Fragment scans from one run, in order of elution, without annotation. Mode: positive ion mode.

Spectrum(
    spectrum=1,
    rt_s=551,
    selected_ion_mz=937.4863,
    peaks={67.986: 3, 111.108: 4, 152.075: 4, 189.168: 4, 191.182: 3, 193.123: 8, 247.194: 4, 257.078: 4, 313.088: 4, 333.082: 3, 352.901: 3, 353.229: 3, 359.211: 5, 363.138: 3, 365.134: 3, 368.185: 3, 379.140: 4, 384.263: 3, 395.259: 5, 395.370: 4, 397.152: 4, 399.242: 4, 405.091: 3, 461.338: 4, 496.369: 3, 517.604: 4, 577.373: 3, 594.841: 3, 595.345: 100, 596.355: 36, 597.347: 16, 605.358: 3, 746.441: 3, 877.457: 3, 921.628: 8, 922.623: 5}
)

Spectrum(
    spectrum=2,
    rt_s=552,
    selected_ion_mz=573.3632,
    peaks={109.132: 2, 165.016: 18, 167.036: 7, 169.011: 3, 171.028: 18, 183.029: 12, 201.150: 3, 209.084: 2, 211.022: 25, 223.018: 2, 225.012: 4, 226.084: 2, 239.018: 21, 240.024: 3, 243.011: 11, 257.028: 100, 258.034: 6, 259.031: 2, 261.115: 3, 275.039: 5, 283.079: 2, 283.154: 2, 299.082: 3, 313.094: 3, 437.220: 2, 457.327: 2, 493.129: 2, 571.345: 4, 571.407: 4}
)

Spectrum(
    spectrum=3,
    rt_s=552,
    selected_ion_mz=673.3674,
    peaks={121.065: 2, 133.103: 2, 173.117: 2, 239.150: 2, 277.064: 3, 279.147: 2, 293.020: 3, 305.133: 2, 307.146: 2, 309.051: 2, 321.025: 3, 339.065: 3, 354.240: 2, 361.217: 2, 363.211: 2, 407.203: 45, 408.207: 3, 409.211: 7, 431.115: 2, 439.341: 2, 443.180: 2, 459.170: 3, 487.171: 6, 499.239: 6, 517.249: 2, 543.225: 3, 544.227: 3, 571.295: 4, 581.558: 2, 599.300: 2, 600.297: 3, 617.305: 18, 618.267: 3, 618.305: 6, 653.060: 2, 673.368: 100}
)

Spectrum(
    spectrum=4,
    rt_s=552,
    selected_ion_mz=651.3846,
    peaks={95.086: 5, 99.104: 4, 107.081: 5, 133.083: 4, 133.112: 5, 161.994: 5, 165.124: 5, 205.163: 5, 205.994: 5, 207.003: 20, 232.984: 8, 250.993: 29, 255.224: 4, 260.981: 6, 261.049: 5, 268.997: 8, 269.229: 4, 274.263: 6, 278.988: 100, 279.990: 14, 289.048: 4, 297.001: 22, 299.004: 4, 307.059: 7, 308.056: 5, 335.052: 22, 337.110: 31, 338.111: 8, 350.310: 4, 353.063: 9, 391.113: 7, 409.129: 13, 465.183: 8, 594.294: 5, 596.419: 4, 649.471: 7}
)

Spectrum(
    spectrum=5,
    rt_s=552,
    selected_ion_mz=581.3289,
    peaks={85.121: 5, 95.047: 5, 119.087: 5, 163.123: 4, 167.109: 7, 173.057: 4, 223.020: 5, 223.123: 4, 264.162: 4, 267.121: 4, 275.051: 3, 294.156: 3, 299.051: 4, 305.136: 13, 313.229: 5, 337.103: 4, 342.251: 4, 350.737: 4, 377.183: 5, 382.208: 4, 405.171: 3, 405.200: 5, 407.202: 12, 451.185: 5, 479.258: 32, 481.274: 15, 507.253: 6, 525.255: 5, 526.240: 3, 545.406: 4, 566.470: 4, 578.377: 4, 579.366: 6, 579.413: 6, 579.466: 5, 581.330: 100}
)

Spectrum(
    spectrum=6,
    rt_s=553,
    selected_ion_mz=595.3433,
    peaks={116.054: 2, 133.087: 3, 139.115: 2, 147.099: 2, 193.087: 2, 201.162: 2, 206.150: 2, 237.148: 2, 251.124: 2, 257.042: 2, 259.027: 3, 297.279: 2, 351.060: 2, 361.123: 2, 372.997: 1, 407.136: 2, 419.201: 4, 425.144: 2, 435.200: 2, 463.192: 7, 465.208: 4, 466.222: 2, 481.210: 9, 482.204: 2, 483.209: 4, 493.277: 2, 519.253: 3, 537.269: 25, 538.272: 3, 539.280: 18, 540.280: 4, 592.421: 2, 593.328: 66, 593.388: 4, 593.505: 3, 595.345: 100}
)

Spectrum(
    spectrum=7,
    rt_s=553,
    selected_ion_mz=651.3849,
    peaks={87.045: 3, 117.095: 3, 133.095: 3, 157.087: 3, 171.028: 3, 189.002: 3, 199.141: 3, 207.007: 9, 225.022: 4, 232.991: 7, 250.996: 12, 260.970: 6, 263.068: 8, 278.183: 5, 278.989: 100, 279.173: 4, 279.993: 10, 283.167: 3, 293.207: 3, 297.002: 15, 335.051: 13, 336.057: 6, 337.104: 17, 338.100: 8, 353.061: 8, 354.066: 4, 391.136: 3, 409.075: 3, 409.126: 12, 443.384: 3, 447.150: 3, 465.190: 7, 632.477: 3, 648.446: 4, 649.084: 3, 649.601: 3}
)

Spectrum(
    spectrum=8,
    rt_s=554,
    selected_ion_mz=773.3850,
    peaks={113.095: 5, 122.095: 3, 137.129: 4, 184.072: 26, 195.071: 3, 213.171: 4, 227.129: 4, 247.254: 3, 259.213: 3, 260.210: 4, 265.145: 3, 270.148: 5, 270.240: 3, 275.027: 4, 315.109: 3, 324.220: 4, 327.222: 4, 331.131: 3, 336.176: 3, 431.126: 4, 465.180: 3, 465.397: 4, 502.269: 4, 597.457: 4, 603.464: 4, 671.240: 4, 673.333: 4, 699.317: 4, 717.316: 7, 718.332: 5, 723.507: 3, 726.478: 4, 731.516: 4, 754.250: 5, 771.605: 4, 773.383: 100}
)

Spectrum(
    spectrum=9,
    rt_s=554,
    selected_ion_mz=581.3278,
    peaks={87.044: 19, 117.073: 13, 119.087: 8, 153.016: 8, 173.026: 7, 191.112: 8, 198.997: 7, 220.995: 7, 255.049: 8, 269.021: 7, 269.041: 8, 280.233: 7, 299.259: 9, 305.132: 12, 319.053: 7, 321.222: 8, 325.202: 9, 351.173: 19, 383.246: 10, 384.293: 7, 394.212: 8, 407.202: 8, 408.202: 10, 409.230: 8, 425.204: 9, 450.196: 10, 451.205: 9, 479.261: 18, 479.318: 9, 480.269: 12, 481.274: 7, 507.259: 17, 578.375: 17, 579.345: 10, 579.436: 7, 581.324: 100}
)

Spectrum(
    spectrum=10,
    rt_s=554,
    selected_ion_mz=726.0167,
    peaks={115.075: 43, 117.093: 75, 157.120: 29, 159.120: 23, 159.138: 30, 164.005: 28, 175.132: 44, 186.124: 35, 208.144: 25, 215.144: 23, 233.178: 100, 283.174: 26, 291.214: 75, 292.218: 27, 302.206: 23, 309.228: 38, 309.271: 31, 389.263: 48, 390.265: 23, 407.287: 32, 411.358: 28, 425.320: 23, 447.296: 37, 466.363: 25, 506.339: 25, 542.450: 25, 563.375: 30, 564.376: 24, 679.467: 32, 722.374: 38, 723.360: 32, 723.470: 41, 723.547: 23, 724.404: 32, 724.489: 30, 726.022: 33}
)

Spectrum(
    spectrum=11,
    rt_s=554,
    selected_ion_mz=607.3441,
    peaks={121.026: 6, 125.063: 5, 129.093: 6, 135.080: 5, 143.088: 5, 145.112: 6, 153.015: 4, 163.111: 6, 168.097: 5, 171.027: 4, 175.114: 5, 175.153: 5, 192.198: 5, 194.997: 5, 197.005: 4, 221.141: 4, 224.993: 8, 255.044: 5, 255.225: 7, 271.010: 6, 315.216: 4, 337.140: 7, 375.147: 5, 407.238: 5, 419.178: 8, 477.211: 7, 497.201: 7, 505.187: 5, 549.266: 11, 550.266: 9, 551.289: 11, 553.246: 4, 605.326: 21, 605.377: 7, 605.452: 14, 607.344: 100}
)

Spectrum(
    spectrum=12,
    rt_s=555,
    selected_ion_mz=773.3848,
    peaks={117.091: 6, 133.098: 6, 143.068: 5, 146.980: 5, 157.135: 5, 184.073: 36, 185.076: 8, 197.134: 7, 247.207: 7, 266.048: 5, 277.213: 6, 315.093: 9, 383.046: 6, 393.087: 5, 429.270: 6, 431.106: 23, 481.250: 6, 483.219: 5, 495.425: 6, 527.232: 8, 537.330: 5, 551.203: 5, 557.406: 5, 583.372: 6, 592.482: 5, 599.458: 5, 700.322: 8, 757.401: 6, 758.511: 7, 769.530: 16, 770.449: 9, 770.499: 11, 770.611: 5, 771.443: 6, 771.554: 6, 773.386: 100}
)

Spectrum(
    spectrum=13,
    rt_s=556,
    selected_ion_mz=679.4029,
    peaks={85.059: 1, 95.081: 2, 99.078: 2, 101.099: 2, 157.120: 2, 175.145: 2, 177.111: 2, 199.133: 3, 211.022: 2, 223.092: 2, 229.030: 2, 245.190: 2, 263.156: 1, 268.267: 1, 309.226: 2, 309.274: 7, 327.207: 2, 335.177: 2, 337.101: 4, 338.112: 2, 353.346: 2, 355.278: 2, 365.135: 4, 366.146: 2, 380.141: 2, 401.287: 2, 417.348: 2, 449.245: 2, 517.309: 2, 623.337: 11, 624.341: 2, 663.634: 2, 677.347: 3, 677.392: 5, 677.456: 2, 679.401: 100}
)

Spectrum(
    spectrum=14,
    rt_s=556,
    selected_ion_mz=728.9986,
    peaks={115.072: 9, 117.092: 33, 124.999: 11, 133.085: 15, 157.101: 13, 157.117: 19, 175.134: 32, 176.138: 9, 184.074: 87, 185.077: 11, 186.124: 35, 215.143: 18, 233.173: 31, 239.148: 10, 244.162: 14, 251.176: 11, 255.161: 10, 291.215: 17, 302.201: 17, 313.191: 14, 331.208: 16, 389.249: 37, 390.259: 15, 447.297: 37, 503.328: 11, 505.331: 21, 505.369: 10, 553.430: 14, 563.379: 33, 621.423: 10, 679.453: 19, 726.009: 10, 726.414: 20, 726.470: 19, 727.486: 9, 728.998: 100}
)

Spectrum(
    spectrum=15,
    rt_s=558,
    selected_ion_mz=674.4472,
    peaks={101.023: 7, 203.047: 6, 204.928: 9, 224.064: 9, 249.068: 9, 251.127: 9, 259.056: 7, 275.040: 7, 277.072: 34, 281.029: 12, 295.080: 15, 305.065: 60, 305.134: 7, 306.064: 35, 323.075: 100, 324.029: 6, 324.080: 13, 333.136: 11, 333.191: 6, 334.134: 11, 351.140: 16, 361.114: 7, 366.142: 9, 379.137: 61, 389.248: 7, 390.188: 7, 407.206: 25, 408.212: 7, 435.200: 11, 436.203: 9, 474.285: 6, 486.362: 7, 509.271: 15, 572.302: 8, 623.335: 12, 671.475: 8}
)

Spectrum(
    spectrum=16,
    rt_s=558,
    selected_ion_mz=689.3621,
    peaks={184.070: 15, 197.008: 20, 215.020: 7, 225.159: 9, 233.098: 8, 253.059: 8, 263.051: 6, 282.060: 8, 285.123: 7, 321.139: 9, 325.204: 6, 327.293: 6, 341.192: 7, 389.266: 6, 395.209: 21, 421.232: 7, 423.193: 19, 427.259: 7, 441.209: 9, 473.394: 6, 479.262: 67, 479.452: 6, 480.262: 19, 496.304: 7, 497.271: 44, 498.272: 11, 510.394: 9, 529.363: 7, 531.387: 6, 633.295: 23, 686.440: 11, 686.494: 13, 687.348: 12, 687.416: 78, 687.495: 31, 689.367: 100}
)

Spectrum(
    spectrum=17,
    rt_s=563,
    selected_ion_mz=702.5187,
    peaks={151.095: 9, 156.104: 11, 175.132: 15, 179.098: 8, 184.071: 60, 227.141: 9, 233.190: 12, 251.166: 9, 257.134: 9, 262.250: 9, 267.159: 11, 278.105: 9, 338.252: 9, 339.290: 38, 340.284: 13, 377.330: 8, 386.794: 11, 408.137: 10, 425.145: 9, 427.347: 9, 447.304: 11, 477.284: 8, 495.373: 13, 513.868: 11, 540.459: 100, 541.468: 38, 542.427: 14, 542.464: 22, 555.278: 9, 585.409: 22, 666.470: 9, 687.479: 40, 698.970: 14, 699.449: 10, 699.490: 8, 700.476: 18}
)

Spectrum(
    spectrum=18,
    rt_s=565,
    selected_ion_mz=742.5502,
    peaks={97.067: 6, 109.100: 6, 111.084: 6, 117.092: 5, 127.132: 5, 133.089: 10, 146.980: 30, 147.007: 7, 169.162: 5, 176.148: 6, 184.072: 100, 195.001: 6, 247.252: 6, 260.235: 50, 261.238: 9, 265.252: 10, 278.245: 6, 311.245: 9, 311.292: 67, 312.298: 17, 314.278: 6, 342.196: 6, 348.237: 5, 537.494: 13, 538.553: 6, 542.482: 10, 559.468: 9, 560.499: 8, 603.534: 18, 604.477: 6, 683.464: 19, 684.467: 6, 685.483: 6, 739.373: 6, 739.441: 5, 740.433: 5}
)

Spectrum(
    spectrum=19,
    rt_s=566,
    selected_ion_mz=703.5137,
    peaks={117.092: 26, 184.074: 76, 264.999: 29, 291.216: 26, 311.296: 23, 321.061: 38, 331.047: 23, 339.285: 91, 349.056: 34, 367.065: 64, 368.069: 26, 369.082: 24, 377.125: 69, 377.336: 36, 399.290: 25, 423.124: 73, 424.125: 24, 425.155: 26, 496.314: 27, 505.325: 23, 540.461: 75, 541.466: 48, 542.438: 32, 551.379: 25, 561.534: 25, 563.369: 23, 564.378: 30, 567.381: 23, 585.412: 42, 586.407: 36, 611.334: 26, 665.461: 27, 687.485: 26, 701.370: 100, 701.480: 83, 701.588: 33}
)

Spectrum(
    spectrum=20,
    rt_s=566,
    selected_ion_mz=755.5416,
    peaks={117.093: 6, 118.103: 4, 132.986: 4, 143.110: 4, 159.100: 4, 175.131: 7, 176.138: 3, 177.113: 4, 184.073: 100, 184.106: 5, 185.115: 5, 219.117: 3, 233.174: 4, 260.240: 9, 261.222: 4, 271.205: 4, 291.230: 4, 300.281: 4, 302.208: 3, 407.371: 4, 425.366: 5, 437.258: 4, 447.291: 4, 457.100: 4, 541.391: 3, 544.497: 4, 560.507: 11, 563.376: 4, 665.345: 3, 695.461: 12, 696.461: 8, 722.569: 7, 737.527: 4, 752.496: 4, 753.478: 6, 755.538: 19}
)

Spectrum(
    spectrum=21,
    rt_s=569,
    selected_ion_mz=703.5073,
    peaks={175.131: 14, 184.071: 51, 193.107: 14, 233.172: 13, 273.239: 13, 321.060: 44, 339.068: 29, 339.287: 44, 349.053: 22, 350.057: 15, 364.257: 17, 365.132: 15, 367.070: 55, 377.121: 39, 379.134: 17, 389.260: 12, 405.116: 20, 409.253: 12, 423.126: 84, 424.130: 32, 425.139: 23, 426.145: 12, 445.285: 13, 447.294: 15, 462.295: 13, 479.186: 27, 480.192: 26, 540.454: 37, 542.440: 14, 564.392: 12, 585.412: 22, 687.484: 24, 701.369: 25, 701.450: 23, 701.509: 30, 703.499: 100}
)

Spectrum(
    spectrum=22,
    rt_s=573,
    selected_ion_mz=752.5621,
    peaks={115.076: 33, 117.090: 74, 157.123: 30, 175.133: 91, 184.072: 13, 186.123: 18, 192.157: 13, 204.150: 16, 215.145: 16, 215.162: 16, 233.173: 100, 244.166: 25, 251.188: 13, 262.192: 13, 273.188: 18, 291.217: 40, 292.221: 15, 299.730: 13, 331.206: 15, 349.257: 27, 361.270: 14, 367.267: 12, 371.242: 11, 389.255: 21, 407.300: 16, 447.296: 44, 465.338: 14, 483.354: 17, 503.321: 11, 505.348: 14, 558.418: 12, 563.371: 28, 616.466: 12, 621.418: 19, 679.457: 22, 752.559: 14}
)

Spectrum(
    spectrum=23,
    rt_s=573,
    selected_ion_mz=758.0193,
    peaks={117.090: 17, 157.124: 6, 175.132: 17, 184.074: 100, 185.075: 9, 186.123: 21, 215.143: 10, 233.174: 13, 234.176: 4, 244.167: 3, 273.185: 9, 302.206: 5, 313.202: 5, 331.211: 5, 337.113: 3, 349.258: 4, 371.239: 5, 389.245: 14, 425.071: 4, 447.291: 14, 448.297: 4, 505.332: 16, 560.492: 5, 563.373: 9, 564.374: 7, 621.417: 12, 622.406: 6, 661.456: 4, 679.459: 9, 680.473: 3, 722.557: 4, 754.556: 3, 755.531: 12, 756.041: 4, 756.463: 4, 758.020: 75}
)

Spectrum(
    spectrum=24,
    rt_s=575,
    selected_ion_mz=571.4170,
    peaks={105.070: 9, 124.081: 6, 131.068: 6, 133.091: 8, 135.099: 7, 137.090: 7, 142.946: 6, 151.110: 7, 159.112: 5, 167.072: 6, 181.045: 7, 181.072: 4, 191.153: 8, 197.133: 5, 211.112: 6, 227.130: 4, 261.226: 7, 291.157: 7, 309.281: 5, 310.284: 6, 313.295: 5, 348.259: 5, 365.136: 6, 368.775: 5, 373.187: 7, 425.322: 5, 495.338: 5, 537.385: 5, 554.545: 5, 567.368: 5, 568.384: 5, 569.347: 13, 569.433: 12, 571.417: 100}
)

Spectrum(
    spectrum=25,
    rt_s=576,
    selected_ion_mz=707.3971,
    peaks={184.074: 4, 195.124: 1, 287.034: 1, 295.009: 2, 296.011: 1, 297.014: 2, 313.019: 1, 315.026: 1, 333.039: 2, 357.253: 1, 361.170: 1, 365.139: 1, 473.265: 1, 476.229: 1, 505.277: 3, 505.352: 1, 506.269: 2, 521.195: 3, 533.266: 2, 539.294: 2, 563.370: 1, 577.261: 5, 578.265: 2, 595.272: 2, 596.274: 1, 605.336: 1, 607.340: 1, 633.330: 1, 651.337: 17, 652.343: 7, 653.341: 1, 679.459: 1, 704.557: 1, 705.380: 5, 705.448: 2, 707.397: 100}
)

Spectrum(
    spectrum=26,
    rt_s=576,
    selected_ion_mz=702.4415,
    peaks={113.061: 3, 117.091: 3, 133.090: 3, 177.019: 7, 184.073: 5, 221.011: 5, 223.024: 18, 249.002: 15, 251.016: 5, 267.014: 19, 276.996: 3, 291.216: 2, 295.007: 100, 296.012: 13, 311.005: 6, 313.018: 74, 314.020: 7, 315.022: 3, 333.032: 4, 349.072: 2, 351.072: 6, 352.079: 3, 361.106: 2, 369.080: 27, 370.086: 6, 389.097: 3, 398.149: 2, 425.144: 16, 426.155: 3, 427.147: 3, 439.288: 3, 463.167: 2, 481.214: 3, 555.274: 4, 651.332: 4, 702.442: 11}
)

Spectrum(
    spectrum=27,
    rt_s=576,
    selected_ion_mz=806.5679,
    peaks={127.114: 12, 133.083: 16, 146.981: 93, 149.067: 10, 164.991: 11, 184.074: 50, 185.127: 10, 261.210: 14, 265.158: 11, 266.253: 11, 283.265: 43, 291.243: 14, 337.183: 12, 362.739: 10, 365.133: 15, 395.079: 11, 601.517: 18, 603.525: 13, 606.539: 15, 621.496: 13, 623.496: 73, 624.503: 48, 625.502: 44, 626.518: 12, 742.548: 11, 745.482: 13, 746.495: 13, 747.493: 100, 748.493: 26, 749.516: 33, 750.510: 14, 751.512: 10, 790.559: 10, 803.601: 22, 804.549: 19, 806.577: 72}
)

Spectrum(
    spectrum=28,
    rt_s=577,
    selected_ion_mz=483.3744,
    peaks={125.066: 6, 135.075: 6, 142.120: 4, 153.076: 5, 187.035: 4, 191.186: 4, 193.154: 5, 198.988: 5, 229.156: 4, 281.158: 4, 283.167: 4, 314.255: 6, 349.276: 4, 378.267: 4, 395.359: 4, 398.362: 4, 405.330: 5, 447.394: 4, 462.354: 4, 465.398: 5, 480.354: 5, 481.375: 20, 483.377: 100}
)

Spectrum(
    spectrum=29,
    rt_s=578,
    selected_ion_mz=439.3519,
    peaks={81.072: 4, 95.087: 7, 109.102: 8, 121.064: 4, 121.104: 13, 123.079: 6, 123.114: 5, 126.137: 5, 133.100: 20, 149.094: 20, 149.135: 7, 159.109: 5, 162.097: 4, 163.109: 4, 175.149: 11, 177.130: 6, 177.162: 6, 179.143: 5, 189.161: 12, 191.141: 5, 205.165: 4, 215.182: 7, 229.196: 6, 233.189: 11, 235.165: 4, 273.189: 6, 283.205: 7, 287.238: 13, 301.217: 15, 302.223: 5, 313.251: 8, 343.260: 10, 345.272: 4, 437.222: 5, 437.335: 6, 439.352: 100}
)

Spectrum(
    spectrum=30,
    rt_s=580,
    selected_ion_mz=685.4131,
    peaks={81.071: 9, 179.034: 15, 183.103: 6, 199.167: 7, 209.080: 5, 213.047: 6, 221.011: 16, 223.026: 15, 225.038: 22, 229.141: 5, 234.977: 6, 241.041: 7, 249.006: 23, 251.025: 16, 267.017: 44, 268.015: 10, 269.025: 6, 276.991: 17, 295.008: 72, 297.023: 100, 298.025: 11, 303.186: 6, 313.018: 66, 315.036: 26, 316.033: 6, 333.138: 5, 357.241: 6, 369.076: 15, 371.102: 6, 415.254: 8, 426.148: 6, 447.251: 5, 483.390: 7, 682.470: 5, 683.448: 9, 683.505: 6}
)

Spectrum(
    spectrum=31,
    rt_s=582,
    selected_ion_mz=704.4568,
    peaks={115.074: 4, 179.034: 4, 184.073: 4, 207.026: 4, 221.007: 5, 223.023: 10, 225.038: 16, 226.040: 3, 249.001: 12, 251.019: 6, 267.011: 12, 269.027: 8, 279.011: 5, 295.009: 23, 297.023: 100, 298.024: 8, 313.018: 18, 314.027: 5, 315.034: 85, 316.037: 14, 323.072: 4, 333.038: 8, 339.289: 3, 353.082: 5, 369.083: 14, 371.096: 27, 425.140: 3, 427.158: 11, 428.158: 5, 483.224: 7, 509.275: 3, 633.327: 3, 651.330: 11, 701.449: 5, 702.454: 5, 702.956: 3}
)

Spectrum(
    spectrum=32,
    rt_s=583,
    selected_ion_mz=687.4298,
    peaks={97.093: 2, 149.024: 2, 179.038: 5, 207.034: 4, 208.031: 2, 211.019: 3, 221.010: 3, 223.021: 6, 225.038: 32, 249.003: 5, 251.020: 16, 261.072: 2, 267.013: 3, 269.025: 10, 279.015: 4, 287.046: 4, 295.010: 11, 297.022: 100, 298.026: 8, 313.017: 9, 315.033: 74, 316.039: 6, 317.041: 6, 353.097: 3, 357.087: 3, 367.263: 3, 369.089: 2, 371.095: 10, 387.234: 3, 427.152: 5, 431.318: 2, 531.367: 3, 571.459: 2, 599.380: 2, 684.516: 3, 685.500: 6}
)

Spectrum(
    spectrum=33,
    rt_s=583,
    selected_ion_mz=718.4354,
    peaks={184.073: 77, 237.000: 19, 239.090: 37, 240.095: 5, 246.990: 7, 255.009: 9, 264.994: 16, 267.084: 18, 281.029: 5, 283.013: 5, 292.992: 14, 293.064: 11, 295.153: 21, 310.999: 23, 311.073: 21, 323.148: 35, 324.149: 5, 339.070: 6, 349.128: 20, 367.065: 6, 367.137: 27, 368.138: 10, 385.081: 4, 389.092: 8, 395.132: 9, 397.220: 12, 398.226: 5, 423.201: 100, 424.206: 20, 469.200: 4, 497.274: 21, 498.275: 5, 525.269: 15, 577.519: 9, 667.307: 6, 716.450: 5}
)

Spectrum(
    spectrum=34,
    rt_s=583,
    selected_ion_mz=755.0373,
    peaks={99.080: 19, 101.093: 10, 115.076: 21, 117.090: 28, 157.121: 15, 173.119: 11, 175.130: 61, 184.072: 100, 185.112: 10, 233.172: 28, 291.217: 14, 361.273: 20, 365.134: 67, 366.129: 14, 367.062: 9, 389.253: 10, 392.294: 12, 407.288: 16, 445.274: 21, 447.292: 16, 467.318: 9, 505.336: 16, 561.357: 9, 563.367: 19, 619.401: 9, 621.420: 12, 677.453: 14, 695.453: 11, 751.415: 21, 751.479: 9, 751.595: 9, 752.447: 13, 752.496: 13, 752.552: 21, 753.459: 13, 753.502: 15}
)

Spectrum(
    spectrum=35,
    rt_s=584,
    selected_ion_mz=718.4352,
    peaks={184.071: 70, 211.031: 8, 237.001: 26, 239.090: 31, 255.011: 14, 267.077: 12, 267.098: 9, 283.008: 16, 293.071: 12, 295.150: 25, 311.003: 29, 311.074: 21, 312.076: 7, 323.148: 51, 324.157: 9, 325.200: 12, 326.200: 7, 327.033: 9, 329.010: 9, 333.037: 12, 337.091: 8, 339.071: 16, 349.128: 19, 367.057: 12, 367.140: 35, 368.140: 14, 393.297: 9, 397.212: 14, 423.199: 100, 424.205: 17, 497.273: 21, 525.267: 23, 526.269: 7, 554.481: 9, 667.329: 13, 715.485: 11}
)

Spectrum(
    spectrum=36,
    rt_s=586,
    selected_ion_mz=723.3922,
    peaks={99.046: 2, 131.068: 2, 151.095: 2, 174.115: 2, 183.101: 2, 184.073: 28, 199.147: 2, 219.120: 2, 239.129: 2, 309.273: 2, 315.028: 2, 321.236: 2, 323.144: 2, 333.038: 3, 334.045: 3, 337.116: 3, 357.256: 2, 413.261: 2, 424.192: 2, 499.152: 2, 527.292: 2, 555.203: 3, 593.285: 2, 607.266: 2, 609.291: 2, 631.353: 3, 667.331: 15, 668.328: 4, 671.347: 2, 719.486: 2, 719.538: 2, 720.389: 2, 721.415: 10, 721.482: 3, 721.547: 2, 723.392: 100}
)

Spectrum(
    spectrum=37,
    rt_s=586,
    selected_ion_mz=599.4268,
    peaks={109.106: 9, 123.116: 7, 125.095: 7, 127.113: 6, 151.082: 6, 151.108: 6, 165.095: 9, 171.117: 6, 185.138: 7, 194.134: 12, 196.185: 6, 203.137: 6, 217.117: 6, 239.194: 9, 265.143: 7, 267.095: 6, 268.080: 10, 275.170: 7, 279.129: 11, 291.183: 9, 295.152: 9, 299.066: 8, 313.214: 7, 315.082: 8, 317.205: 6, 319.198: 6, 327.196: 7, 371.223: 10, 377.226: 7, 391.331: 7, 393.250: 8, 430.428: 9, 452.345: 10, 527.224: 6, 597.440: 10, 599.423: 100}
)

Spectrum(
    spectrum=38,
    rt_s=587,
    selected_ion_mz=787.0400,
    peaks={87.045: 6, 117.090: 19, 157.120: 15, 175.133: 49, 176.136: 5, 184.073: 51, 185.077: 10, 186.122: 25, 197.110: 7, 215.150: 10, 233.173: 22, 244.169: 10, 251.190: 7, 273.175: 5, 291.222: 9, 302.213: 8, 331.215: 13, 387.232: 8, 389.247: 14, 445.282: 7, 447.289: 17, 448.295: 11, 503.325: 5, 505.331: 28, 561.361: 11, 563.378: 13, 564.378: 7, 621.421: 23, 679.457: 17, 737.500: 11, 783.468: 6, 783.588: 9, 784.077: 7, 784.572: 24, 785.068: 8, 787.039: 100}
)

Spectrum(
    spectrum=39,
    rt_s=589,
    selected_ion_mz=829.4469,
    peaks={87.045: 5, 111.081: 6, 117.089: 9, 124.999: 7, 131.087: 7, 133.064: 7, 159.012: 6, 161.114: 6, 177.109: 9, 184.070: 17, 221.156: 5, 242.143: 6, 252.876: 6, 283.263: 5, 291.195: 8, 292.155: 7, 340.201: 6, 361.172: 7, 389.307: 8, 404.219: 6, 407.197: 9, 418.073: 6, 466.248: 6, 483.371: 11, 487.341: 5, 492.133: 6, 660.395: 5, 755.388: 8, 756.378: 8, 787.051: 7, 825.543: 8, 826.494: 8, 826.596: 9, 827.488: 12, 827.586: 20, 829.449: 100}
)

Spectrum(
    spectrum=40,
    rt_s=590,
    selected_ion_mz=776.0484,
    peaks={115.077: 38, 117.091: 65, 157.124: 27, 159.134: 22, 169.052: 24, 175.132: 53, 184.068: 30, 233.173: 94, 291.213: 25, 309.227: 23, 321.061: 24, 339.281: 25, 349.055: 19, 365.271: 20, 389.248: 35, 405.108: 19, 407.298: 29, 423.129: 38, 433.188: 23, 447.292: 42, 461.177: 24, 479.192: 60, 507.253: 31, 535.253: 100, 536.257: 31, 553.265: 31, 609.325: 61, 610.323: 28, 621.425: 25, 679.466: 32, 684.398: 23, 772.576: 25, 773.519: 22, 773.586: 31, 774.486: 20, 774.542: 38}
)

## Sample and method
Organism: Homo sapiens
MS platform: maXis
Study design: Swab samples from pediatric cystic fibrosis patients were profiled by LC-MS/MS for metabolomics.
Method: maXis LC-MS/MS
Clinical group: pediatric cystic fibrosis
Study: Pediatric CF samples
